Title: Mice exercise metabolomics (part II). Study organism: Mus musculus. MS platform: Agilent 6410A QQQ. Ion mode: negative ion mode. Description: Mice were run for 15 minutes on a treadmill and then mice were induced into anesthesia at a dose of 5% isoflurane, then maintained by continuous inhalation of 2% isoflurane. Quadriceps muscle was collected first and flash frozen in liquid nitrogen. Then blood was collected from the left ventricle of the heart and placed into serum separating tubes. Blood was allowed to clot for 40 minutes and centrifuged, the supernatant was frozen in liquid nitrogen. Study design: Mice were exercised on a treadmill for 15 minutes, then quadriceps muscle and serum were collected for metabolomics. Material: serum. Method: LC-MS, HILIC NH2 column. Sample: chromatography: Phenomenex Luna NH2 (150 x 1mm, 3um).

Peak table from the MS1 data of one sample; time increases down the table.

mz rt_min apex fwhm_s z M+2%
433.180 1.77 8.5e2 8 - -
679.361 1.77 8.2e2 10 - -
474.230 1.77 7.9e2 7 - -
544.281 1.77 7.5e2 7 - -
690.356 1.77 7.4e2 11 - -
402.997 1.77 7.0e2 11 - -
501.269 1.79 1.3e3 8 - -
529.287 1.79 1.3e3 12 - -
515.280 1.79 1.2e3 13 - -
277.053 1.79 1.1e3 12 - -
424.106 1.79 1.0e3 6 - -
689.355 1.79 9.6e2 12 - -
416.155 1.79 9.4e2 7 - -
505.279 1.79 8.9e2 9 - -
691.350 1.79 8.5e2 8 - -
257.820 1.79 8.3e2 11 - -
450.105 1.79 7.9e2 7 - -
677.357 1.79 7.9e2 11 - -
415.175 1.79 7.5e2 13 - -
420.145 1.79 7.2e2 11 - -
607.384 1.79 6.6e2 13 - -
276.052 1.81 2.0e3 11 - -
329.095 1.81 2.0e3 10 - -
288.073 1.81 1.8e3 12 - -
423.100 1.81 1.8e3 9 - -
317.096 1.81 1.8e3 10 - -
422.112 1.81 1.7e3 11 - -
250.047 1.81 1.3e3 9 - -
472.250 1.81 1.3e3 11 1 -
486.253 1.81 1.2e3 11 - -
661.373 1.81 1.1e3 11 - -
663.352 1.81 1.1e3 10 - -
372.136 1.81 1.1e3 12 - -
291.104 1.81 9.8e2 11 - -
415.182 1.81 9.4e2 10 - -
132.873 1.81 9.0e2 5 - -
275.107 1.81 8.5e2 12 - -
318.069 1.81 8.3e2 11 - -
637.347 1.81 8.2e2 18 - -
459.211 1.81 8.1e2 10 - -
277.123 1.81 7.0e2 10 - -
390.131 1.82 1.6e3 8 - -
275.054 1.82 1.1e3 11 - -
290.070 1.82 1.1e3 10 - -
517.269 1.82 1.1e3 10 - -
529.293 1.82 1.1e3 9 - -
458.222 1.82 8.9e2 14 - -
417.189 1.82 8.7e2 10 - -
211.065 1.82 8.2e2 17 - -
425.092 1.82 7.0e2 11 - -
330.082 1.84 2.3e3 11 - -
209.936 1.84 1.5e3 12 - -
489.275 1.84 1.3e3 13 - -
250.985 1.84 1.3e3 15 - -
304.064 1.84 1.2e3 15 - -
531.282 1.84 8.6e2 9 - -
460.235 1.84 8.4e2 10 - -
437.113 1.84 8.0e2 6 - -
172.833 1.84 7.5e2 13 - -
214.917 1.84 7.4e2 16 - -
367.062 1.84 7.3e2 9 - -
195.036 1.86 1.4e3 19 - -
253.021 1.86 1.2e3 12 - -
489.283 1.86 1.2e3 17 - -
635.356 1.86 1.2e3 17 - -
287.912 1.86 9.6e2 21 - -
135.896 1.86 8.7e2 12 - -
598.161 1.86 7.8e2 8 - -
306.064 1.86 7.6e2 8 - -
444.240 1.86 7.6e2 16 - -
503.276 1.87 1.5e3 14 - -
794.952 1.87 1.4e3 5 - -
170.834 1.87 9.6e2 13 - -
744.952 1.87 9.5e2 21 - -
694.958 1.87 9.4e2 19 - -
268.902 1.87 9.3e2 14 - -
364.889 1.87 9.1e2 10 - -
461.272 1.87 8.9e2 8 - -
844.948 1.87 8.5e2 5 - -
644.959 1.87 7.5e2 75 - -
196.905 1.87 7.3e2 10 - -
162.841 1.89 2.0e3 16 - -
136.936 1.89 1.0e3 22 - -
173.957 1.89 1.0e3 12 - -
292.892 1.89 1.0e3 12 - -
243.179 1.89 9.5e2 5 - -
116.965 1.89 7.7e2 14 - -
176.984 1.89 7.4e2 10 - -
161.842 1.89 7.4e2 9 - -
230.989 1.89 6.9e2 18 - -
470.257 1.91 2.2e3 18 1 -
691.384 1.91 6.6e2 9 - -
513.296 1.92 1.4e3 16 - -
433.299 1.92 9.0e2 19 - -
663.342 1.92 8.9e2 10 1 -
505.271 1.92 7.8e2 14 - -
121.029 1.92 6.6e2 6 - -
952.578 1.94 1.1e3 9 1 -
246.942 1.96 1.4e3 9 - -
951.573 1.96 1.0e3 12 - -
